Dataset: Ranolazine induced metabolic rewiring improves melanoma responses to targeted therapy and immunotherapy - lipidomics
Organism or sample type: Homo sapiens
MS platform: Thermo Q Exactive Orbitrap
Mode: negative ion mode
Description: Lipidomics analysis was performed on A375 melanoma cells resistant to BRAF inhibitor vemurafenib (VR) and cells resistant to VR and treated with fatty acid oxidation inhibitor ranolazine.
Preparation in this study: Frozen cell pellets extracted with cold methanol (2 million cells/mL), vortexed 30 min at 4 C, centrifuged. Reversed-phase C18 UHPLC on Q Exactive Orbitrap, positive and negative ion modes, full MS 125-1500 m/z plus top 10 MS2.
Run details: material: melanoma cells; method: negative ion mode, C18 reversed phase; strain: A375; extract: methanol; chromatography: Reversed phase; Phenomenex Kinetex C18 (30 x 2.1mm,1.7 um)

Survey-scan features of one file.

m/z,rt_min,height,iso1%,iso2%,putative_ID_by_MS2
900.6708,3.45,6.5e5,49,-,
626.5484,3.45,6.4e5,31,-,
772.5853,3.45,6.3e5,35,-,
754.5760,3.45,5.9e5,-,-,C43H81NO7P-
849.5974,3.45,3.1e5,-,-,
639.5215,3.45,2.6e5,42,-,
1134.7869,3.45,2.3e5,75,-,
705.6761,3.45,2.0e5,48,-,
780.5888,3.46,8.7e5,41,-,
859.6935,3.46,8.1e5,50,-,
868.6890,3.46,7.8e5,-,-,
798.6028,3.46,5.0e5,-,-,
729.5910,3.46,4.1e5,-,-,
885.7102,3.46,3.2e5,61,-,
742.5746,3.46,2.3e5,-,-,
926.6863,3.46,2.3e5,52,-,
665.5374,3.46,1.9e5,-,-,
627.5213,3.48,2.2e6,43,10,
1032.7574,3.48,3.0e5,53,-,
653.5371,3.49,2.3e6,46,-,
675.6669,3.49,2.8e5,58,26,
1421.9507,3.49,2.4e5,109,-,
493.4996,3.49,2.4e5,43,-,
703.5524,3.50,2.9e6,48,-,
679.5528,3.50,1.3e6,49,-,
704.6209,3.50,9.3e5,44,-,
756.5919,3.50,8.1e5,53,-,
730.5745,3.50,7.2e5,48,-,
834.6597,3.50,4.8e5,45,-,
707.5966,3.50,3.2e5,55,-,
678.6053,3.50,3.0e5,41,-,
1447.9657,3.50,2.7e5,86,-,
1371.9341,3.50,2.0e5,-,-,
873.7074,3.51,3.9e6,51,14,
1397.9502,3.51,5.0e5,77,-,
876.6782,3.51,3.7e5,51,-,
782.6079,3.51,2.5e5,59,-,
899.7249,3.51,2.2e5,48,-,
1423.9664,3.52,9.7e5,88,-,
870.7075,3.52,8.5e5,-,-,
902.6869,3.52,4.8e5,62,-,
667.5529,3.52,2.5e5,39,-,
507.5149,3.52,1.9e5,40,-,
1449.9819,3.53,1.0e6,91,-,
705.5669,3.53,8.2e5,41,-,
928.7028,3.53,5.4e5,54,-,
826.6342,3.53,4.7e5,49,-,PE 42:2; C47H90NO8P [M-H]-
1373.9498,3.53,3.8e5,72,-,
800.6185,3.53,3.7e5,51,-,
1411.9667,3.53,3.4e5,83,-,
651.6061,3.53,2.9e5,41,-,
757.6242,3.53,1.8e5,-,-,
655.5527,3.54,9.5e6,44,10,
1425.9814,3.54,2.5e6,81,-,
1399.9647,3.54,9.6e5,78,-,
1437.9816,3.54,4.0e5,80,-,
641.5372,3.54,3.3e5,47,-,
1475.9971,3.54,3.0e5,94,-,
1451.9968,3.55,2.4e6,95,-,
709.6112,3.55,8.5e5,43,-,
681.5680,3.55,7.7e5,43,-,
680.6207,3.55,5.6e5,51,15,
1413.9809,3.55,5.0e5,83,-,
692.6210,3.55,3.5e5,51,-,
1349.9495,3.55,2.8e5,67,34,
631.5087,3.55,2.6e5,42,32,
1387.9644,3.55,2.1e5,79,-,
682.5927,3.55,2.1e5,-,-,
758.6051,3.55,1.9e5,-,-,
706.6364,3.56,3.4e6,47,-,
1375.9655,3.56,1.2e6,93,-,
1439.9967,3.56,7.5e5,81,-,
1478.0109,3.56,5.3e5,72,-,
646.6140,3.56,4.9e5,38,-,
717.7136,3.56,2.5e5,55,24,
784.6227,3.56,2.3e5,49,-,
1427.9955,3.57,2.3e6,80,-,
1401.9806,3.57,1.9e6,85,-,
690.6414,3.57,2.9e5,-,-,
862.6922,3.57,2.3e5,-,-,
1466.0116,3.57,2.2e5,87,84,
1454.0102,3.58,2.3e6,80,-,
1415.9959,3.58,6.6e5,86,-,
1389.9807,3.58,5.3e5,80,40,
166.0866,3.58,4.5e5,-,-,
617.4829,3.58,2.9e5,57,-,
888.7069,3.58,2.3e5,52,-,
535.5464,3.58,2.2e5,42,-,
1377.9772,3.59,7.9e5,73,32,
1442.0109,3.59,6.7e5,77,-,
828.6497,3.59,6.7e5,55,-,
694.6367,3.59,5.5e5,43,14,
930.7176,3.59,4.8e5,48,-,
701.4951,3.59,4.6e5,69,-,
1480.0248,3.59,4.1e5,76,44,
305.1976,3.59,3.9e5,-,-,
720.6521,3.59,2.5e5,42,-,
549.5620,3.59,2.2e5,47,-,
904.7017,3.59,2.0e5,57,-,
1403.9965,3.60,8.0e6,85,39,
